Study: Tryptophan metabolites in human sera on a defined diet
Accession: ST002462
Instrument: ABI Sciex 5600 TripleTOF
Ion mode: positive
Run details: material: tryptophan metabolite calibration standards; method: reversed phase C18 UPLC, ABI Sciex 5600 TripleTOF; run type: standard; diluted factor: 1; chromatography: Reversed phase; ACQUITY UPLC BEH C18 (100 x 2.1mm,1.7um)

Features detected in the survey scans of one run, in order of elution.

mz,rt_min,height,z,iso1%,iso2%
392.338,5.98,1.6e2,-,-,-
172.115,5.98,1.6e2,-,-,-
184.906,5.98,1.6e2,-,-,-
81.943,5.98,1.5e2,-,-,-
130.099,5.98,1.5e2,-,-,-
112.087,5.98,1.4e2,-,-,-
174.000,5.98,1.3e2,-,-,-
165.108,5.98,1.3e2,-,-,-
372.149,5.98,1.3e2,-,-,-
185.946,5.98,1.3e2,-,-,-
139.088,5.98,1.3e2,-,-,-
141.083,5.98,1.1e2,-,-,-
153.143,5.98,1.1e2,-,-,-
133.114,5.98,9.4e1,-,-,-
131.943,5.98,8.6e1,-,-,-
174.130,5.98,8.1e1,-,-,-
177.075,5.98,7.2e1,-,-,-
77.946,5.98,6.0e1,-,-,-
56.968,6.02,2.5e2,-,-,-
194.138,6.02,1.5e2,-,-,-
116.985,6.02,1.4e2,-,-,-
79.006,6.02,1.2e2,-,-,-
70.070,6.02,6.1e1,-,-,-
138.069,6.02,6.1e1,-,-,-
74.065,6.02,5.8e1,-,-,-
243.150,6.02,4.6e1,-,-,-
195.971,6.06,2.4e2,-,-,-
137.977,6.06,2.4e2,-,-,-
193.145,6.06,2.2e2,-,-,-
201.031,6.06,2.1e2,-,-,-
257.277,6.06,1.9e2,-,-,-
115.097,6.06,1.6e2,-,-,-
140.977,6.06,1.4e2,-,-,-
139.978,6.06,1.3e2,-,-,-
136.125,6.06,1.2e2,-,-,-
87.051,6.06,1.2e2,-,-,-
121.077,6.06,8.8e1,-,-,-
79.059,6.06,7.1e1,-,-,-
70.997,6.10,1.9e2,-,-,-
127.978,6.10,1.4e2,-,-,-
53.847,6.10,1.2e2,-,-,-
181.107,6.10,1.1e2,-,-,-
145.063,6.10,8.2e1,-,-,-
109.077,6.10,7.3e1,-,-,-
127.088,6.10,6.1e1,-,-,-
53.943,6.10,5.5e1,-,-,-
137.110,6.10,5.1e1,-,-,-
132.016,6.10,5.1e1,-,-,-
56.945,6.10,4.9e1,-,-,-
71.054,6.10,4.8e1,-,-,-
174.098,6.10,3.8e1,-,-,-
52.009,6.10,3.3e1,-,-,-
104.018,6.14,2.2e2,-,-,-
95.094,6.14,1.4e2,-,-,-
247.919,6.14,1.1e2,-,-,-
113.071,6.14,7.7e1,-,-,-
113.045,6.17,9.3e1,-,-,-
170.101,6.17,6.8e1,-,-,-
179.090,6.17,5.4e1,-,-,-
278.941,6.21,1.2e2,-,-,-
86.948,6.21,1.1e2,-,-,-
149.970,6.21,1.1e2,-,-,-
188.034,6.21,8.0e1,-,-,-
109.038,6.21,6.1e1,-,-,-
275.919,6.29,9.1e1,-,-,-
156.020,6.29,7.4e1,-,-,-
260.970,6.29,7.2e1,-,-,-
87.932,6.29,5.5e1,-,-,-
157.100,6.33,1.2e2,-,-,-
95.961,6.33,4.3e1,-,-,-
152.085,6.37,1.3e2,-,-,-
211.125,6.37,8.9e1,-,-,-
223.091,6.37,6.9e1,-,-,-
235.125,6.37,4.0e1,-,-,-
223.159,6.40,8.4e1,-,-,-
267.019,6.40,6.9e1,-,-,-
195.145,6.40,6.7e1,-,-,-
184.982,6.40,6.6e1,-,-,-
135.093,6.40,6.3e1,-,-,-
190.128,6.40,5.4e1,-,-,-
155.989,6.40,5.2e1,-,-,-
207.197,6.40,5.1e1,-,-,-
253.211,6.48,7.7e1,-,-,-
137.074,6.52,1.1e2,-,-,-
166.107,6.52,1.1e2,-,-,-
154.103,6.52,8.4e1,-,-,-
156.905,6.52,7.4e1,-,-,-
140.975,6.52,5.1e1,-,-,-
88.083,6.56,7.0e1,-,-,-
151.090,6.63,1.2e2,-,-,-
181.106,6.63,1.1e2,-,-,-
111.091,6.63,8.9e1,-,-,-
171.167,6.63,7.2e1,-,-,-
158.135,6.63,6.2e1,-,-,-
174.000,6.63,6.0e1,-,-,-
96.668,6.63,5.7e1,-,-,-
148.992,6.63,5.6e1,-,-,-
161.113,6.63,5.4e1,-,-,-
105.079,6.63,5.0e1,-,-,-
242.919,6.63,4.1e1,-,-,-
199.117,6.63,3.6e1,-,-,-
158.481,6.63,3.5e1,-,-,-
195.968,6.67,2.5e2,-,-,-
135.057,6.67,2.4e2,-,-,-
223.196,6.67,2.3e2,-,-,-
245.908,6.67,2.3e2,-,-,-
118.949,6.67,2.2e2,-,-,-
83.945,6.67,2.2e2,-,-,-
99.958,6.67,2.2e2,-,-,-
131.132,6.67,2.0e2,-,-,-
214.922,6.67,1.9e2,-,-,-
68.998,6.67,1.9e2,-,-,-
109.076,6.67,1.8e2,-,-,-
239.265,6.67,1.8e2,-,-,-
125.998,6.67,1.8e2,-,-,-
84.952,6.67,1.8e2,-,-,-
143.049,6.67,1.8e2,-,-,-
169.104,6.67,1.7e2,-,-,-
185.006,6.67,1.7e2,-,-,-
163.956,6.67,1.7e2,-,-,-
139.052,6.67,1.6e2,-,-,-
218.132,6.67,1.5e2,-,-,-
279.192,6.67,1.5e2,-,-,-
141.998,6.67,1.4e2,-,-,-
251.155,6.67,1.4e2,-,-,-
81.074,6.67,1.4e2,-,-,-
141.084,6.67,1.3e2,-,-,-
135.940,6.67,1.3e2,-,-,-
270.313,6.67,1.2e2,-,-,-
134.084,6.67,1.1e2,-,-,-
223.931,6.67,1.1e2,-,-,-
142.100,6.67,1.1e2,-,-,-
137.108,6.67,1.0e2,-,-,-
181.117,6.67,9.9e1,-,-,-
86.103,6.67,9.5e1,-,-,-
150.043,6.67,9.0e1,-,-,-
217.186,6.67,8.7e1,-,-,-
207.121,6.67,8.5e1,-,-,-
163.127,6.67,8.4e1,-,-,-
196.118,6.67,8.2e1,-,-,-
86.948,6.67,8.2e1,-,-,-
191.127,6.67,8.1e1,-,-,-
237.170,6.67,4.5e1,-,-,-
201.029,6.71,4.7e1,-,-,-
221.143,6.75,1.1e2,-,-,-
149.922,6.75,4.3e1,-,-,-
392.338,6.79,8.8e1,-,-,-
143.006,6.79,4.1e1,-,-,-
207.973,6.86,1.1e2,-,-,-
237.966,6.86,8.4e1,-,-,-
237.943,6.86,7.0e1,-,-,-
128.081,6.86,6.9e1,-,-,-
147.967,6.86,6.3e1,-,-,-
413.318,6.94,1.4e2,-,-,-
243.151,6.94,1.1e2,-,-,-
215.996,6.94,9.4e1,-,-,-
209.103,6.94,7.8e1,-,-,-
209.966,6.94,7.2e1,-,-,-
87.051,6.94,7.1e1,-,-,-
253.936,6.94,5.8e1,-,-,-
186.242,6.98,2.2e2,-,-,-
140.978,6.98,2.0e2,-,-,-
110.069,6.98,2.0e2,-,-,-
127.974,6.98,1.8e2,-,-,-
246.890,6.98,1.7e2,-,-,-
235.196,6.98,1.7e2,-,-,-
136.126,6.98,1.7e2,-,-,-
290.894,6.98,1.6e2,-,-,-
125.998,6.98,1.6e2,-,-,-
199.189,6.98,1.5e2,-,-,-
187.978,6.98,1.4e2,-,-,-
112.087,6.98,1.3e2,-,-,-
139.978,6.98,1.3e2,-,-,-
155.987,6.98,1.3e2,-,-,-
165.083,6.98,1.3e2,-,-,-
131.943,6.98,1.2e2,-,-,-
201.032,6.98,1.2e2,-,-,-
260.967,6.98,1.2e2,-,-,-
143.949,6.98,1.1e2,-,-,-
119.968,6.98,1.1e2,-,-,-
145.049,6.98,8.8e1,-,-,-
153.143,6.98,8.4e1,-,-,-
166.105,6.98,8.3e1,-,-,-
156.118,6.98,7.6e1,-,-,-
95.980,6.98,7.3e1,-,-,-
201.909,6.98,6.7e1,-,-,-
116.983,7.02,1.7e2,-,-,-
160.977,7.02,1.2e2,-,-,-
221.180,7.02,7.9e1,-,-,-
165.108,7.02,7.4e1,-,-,-
217.182,7.02,6.8e1,-,-,-
127.087,7.02,5.8e1,-,-,-
80.003,7.02,3.7e1,-,-,-
217.028,7.06,1.7e2,-,-,-
56.015,7.06,6.0e1,-,-,-
121.078,7.06,5.2e1,-,-,-
132.078,7.09,1.4e2,-,-,-
85.001,7.09,1.2e2,-,-,-
80.947,7.09,4.4e1,-,-,-
132.015,7.13,2.5e2,-,-,-
209.959,7.13,2.2e2,-,-,-
127.986,7.13,2.0e2,-,-,-
126.068,7.13,1.8e2,-,-,-
53.847,7.13,1.8e2,-,-,-
268.138,7.13,1.8e2,-,-,-
184.905,7.13,1.7e2,-,-,-
127.052,7.13,1.7e2,-,-,-
144.975,7.13,1.7e2,-,-,-
129.065,7.13,1.7e2,-,-,-
230.919,7.13,1.6e2,-,-,-
143.003,7.13,1.3e2,-,-,-
76.940,7.13,1.2e2,-,-,-
218.051,7.13,1.2e2,-,-,-
105.964,7.13,1.1e2,-,-,-
104.964,7.13,1.1e2,-,-,-
162.991,7.13,8.6e1,-,-,-
109.038,7.13,7.0e1,-,-,-
132.114,7.13,6.9e1,-,-,-
122.093,7.13,5.9e1,-,-,-
81.023,7.13,4.8e1,-,-,-
139.125,7.21,2.5e2,-,-,-
195.142,7.21,2.0e2,-,-,-
279.191,7.21,2.0e2,-,-,-
246.889,7.21,2.0e2,-,-,-
187.085,7.21,2.0e2,-,-,-
191.126,7.21,2.0e2,-,-,-
103.965,7.21,1.9e2,-,-,-
109.111,7.21,1.9e2,-,-,-
185.005,7.21,1.8e2,-,-,-
203.076,7.21,1.8e2,-,-,-
229.244,7.21,1.7e2,-,-,-
314.188,7.21,1.7e2,-,-,-
186.006,7.21,1.6e2,-,-,-
196.933,7.21,1.6e2,-,-,-
170.102,7.21,1.6e2,-,-,-
234.891,7.21,1.5e2,-,-,-
351.350,7.21,1.5e2,-,-,-
144.996,7.21,1.4e2,-,-,-
247.920,7.21,1.4e2,-,-,-
113.044,7.21,1.3e2,-,-,-
172.880,7.21,1.3e2,-,-,-
115.084,7.21,1.3e2,-,-,-
155.124,7.21,1.3e2,-,-,-
100.121,7.21,1.3e2,-,-,-
174.133,7.21,1.3e2,-,-,-
110.019,7.21,1.2e2,-,-,-
102.021,7.21,1.1e2,-,-,-
168.082,7.21,9.5e1,-,-,-
116.080,7.21,9.4e1,-,-,-
143.094,7.21,8.3e1,-,-,-
202.132,7.21,7.3e1,-,-,-
230.128,7.21,7.2e1,-,-,-
184.982,7.21,7.0e1,-,-,-
261.161,7.25,1.0e2,-,-,-
183.122,7.29,2.0e2,-,-,-
154.983,7.29,1.2e2,-,-,-
153.071,7.29,1.2e2,-,-,-
154.103,7.29,1.1e2,-,-,-
171.098,7.29,1.0e2,-,-,-
158.133,7.32,7.5e1,-,-,-
108.054,7.32,6.9e1,-,-,-
67.032,7.32,5.5e1,-,-,-
72.086,7.40,6.6e1,-,-,-
172.011,7.44,2.0e2,-,-,-
392.338,7.44,2.0e2,-,-,-
155.097,7.44,1.9e2,-,-,-
214.920,7.44,1.4e2,-,-,-
158.018,7.44,1.3e2,-,-,-
179.126,7.44,1.3e2,-,-,-
215.116,7.44,1.3e2,-,-,-
239.266,7.44,1.2e2,-,-,-
184.978,7.44,9.9e1,-,-,-
336.172,7.44,9.7e1,-,-,-
143.098,7.44,9.5e1,-,-,-
85.036,7.44,9.2e1,-,-,-
201.097,7.44,8.9e1,-,-,-
134.084,7.44,8.5e1,-,-,-
144.011,7.44,7.6e1,-,-,-
158.099,7.44,6.3e1,-,-,-
97.109,7.44,5.2e1,-,-,-
87.932,7.44,5.1e1,-,-,-
241.136,7.48,1.2e2,-,-,-
167.124,7.48,1.1e2,-,-,-
68.999,7.48,1.1e2,-,-,-
139.090,7.48,9.6e1,-,-,-
151.091,7.48,8.6e1,-,-,-
181.105,7.48,7.2e1,-,-,-
120.092,7.48,6.9e1,-,-,-
153.107,7.52,1.5e2,-,-,-
135.057,7.52,1.4e2,-,-,-
75.951,7.52,1.4e2,-,-,-
128.077,7.52,9.2e1,-,-,-
155.987,7.52,8.8e1,-,-,-
372.147,7.52,8.4e1,-,-,-
176.110,7.55,6.7e1,-,-,-
253.939,7.55,5.9e1,-,-,-
195.088,7.55,4.6e1,-,-,-
163.957,7.59,1.3e2,-,-,-
276.940,7.59,1.1e2,-,-,-
206.048,7.59,8.1e1,-,-,-
151.128,7.59,7.7e1,-,-,-
168.120,7.59,7.3e1,-,-,-
253.983,7.59,6.8e1,-,-,-
149.073,7.59,5.3e1,-,-,-
218.889,7.63,2.1e2,-,-,-
301.185,7.63,1.8e2,-,-,-
193.146,7.63,1.7e2,-,-,-
245.110,7.63,1.5e2,-,-,-
220.134,7.63,1.4e2,-,-,-
215.149,7.63,1.4e2,-,-,-
293.893,7.63,1.1e2,-,-,-
267.018,7.63,8.8e1,-,-,-
180.127,7.63,8.0e1,-,-,-
259.918,7.63,8.0e1,-,-,-
141.105,7.63,7.6e1,-,-,-
213.911,7.63,7.6e1,-,-,-
123.110,7.63,6.4e1,-,-,-
179.006,7.63,6.1e1,-,-,-
158.481,7.63,4.6e1,-,-,-
79.060,7.63,4.4e1,-,-,-
182.101,7.67,8.2e1,-,-,-
192.159,7.67,6.3e1,-,-,-
223.121,7.67,4.9e1,-,-,-
355.152,7.71,2.5e2,-,-,-
225.285,7.71,2.0e2,-,-,-
249.141,7.71,1.4e2,-,-,-
187.979,7.71,1.4e2,-,-,-
227.151,7.71,1.3e2,-,-,-
172.119,7.71,1.3e2,-,-,-
141.084,7.71,1.2e2,-,-,-
139.973,7.71,1.1e2,-,-,-
213.950,7.71,1.1e2,-,-,-
123.093,7.71,1.1e2,-,-,-
268.133,7.71,1.0e2,-,-,-
169.140,7.71,7.8e1,-,-,-
197.152,7.71,6.2e1,-,-,-
107.058,7.71,5.9e1,-,-,-
98.993,7.75,1.7e2,-,-,-
61.012,7.75,1.4e2,-,-,-
82.020,7.75,8.9e1,-,-,-
223.089,7.75,8.4e1,-,-,-
193.941,7.75,8.4e1,-,-,-
255.153,7.75,8.2e1,-,-,-
125.997,7.78,1.6e2,-,-,-
101.952,7.78,1.2e2,-,-,-
197.936,7.86,1.3e2,-,-,-
142.101,7.86,6.8e1,-,-,-
116.081,7.86,6.1e1,-,-,-
144.973,7.86,5.9e1,-,-,-
161.114,7.90,8.2e1,-,-,-
156.079,7.90,3.2e1,-,-,-
116.981,7.94,1.6e2,-,-,-
133.042,7.94,7.2e1,-,-,-
178.142,7.97,8.4e1,-,-,-
154.103,7.97,6.6e1,-,-,-
202.129,7.97,5.2e1,-,-,-
165.108,8.01,1.4e2,-,-,-
131.131,8.01,9.9e1,-,-,-
109.076,8.01,9.6e1,-,-,-
170.111,8.01,7.7e1,-,-,-
99.958,8.05,1.8e2,-,-,-
151.127,8.05,1.5e2,-,-,-
104.965,8.05,9.9e1,-,-,-
229.241,8.05,9.2e1,-,-,-
150.041,8.05,6.0e1,-,-,-
174.096,8.05,5.5e1,-,-,-
200.149,8.05,4.9e1,-,-,-
239.264,8.05,4.6e1,-,-,-
166.108,8.05,4.5e1,-,-,-
197.101,8.09,2.5e2,-,-,-
392.337,8.09,2.1e2,-,-,-
313.183,8.09,2.0e2,-,-,-
147.128,8.09,2.0e2,-,-,-
187.081,8.09,2.0e2,-,-,-
107.095,8.09,1.8e2,-,-,-
245.883,8.09,1.6e2,-,-,-
257.167,8.09,1.6e2,-,-,-
95.093,8.09,1.4e2,-,-,-
218.049,8.09,1.4e2,-,-,-
110.018,8.09,1.3e2,-,-,-
184.982,8.09,1.2e2,-,-,-
247.920,8.09,1.2e2,-,-,-
158.099,8.09,1.1e2,-,-,-
201.095,8.09,1.1e2,-,-,-
237.941,8.09,1.0e2,-,-,-
163.959,8.09,1.0e2,-,-,-
217.030,8.09,9.6e1,-,-,-
111.127,8.09,8.2e1,-,-,-
242.918,8.09,8.1e1,-,-,-
223.090,8.09,7.8e1,-,-,-
133.114,8.09,7.5e1,-,-,-
105.963,8.09,6.7e1,-,-,-
79.005,8.13,1.0e2,-,-,-
134.084,8.13,7.6e1,-,-,-
74.066,8.13,6.0e1,-,-,-
76.938,8.13,6.0e1,-,-,-
147.057,8.13,5.4e1,-,-,-
53.942,8.13,5.4e1,-,-,-
80.003,8.13,5.1e1,-,-,-
229.166,8.17,2.5e2,-,-,-
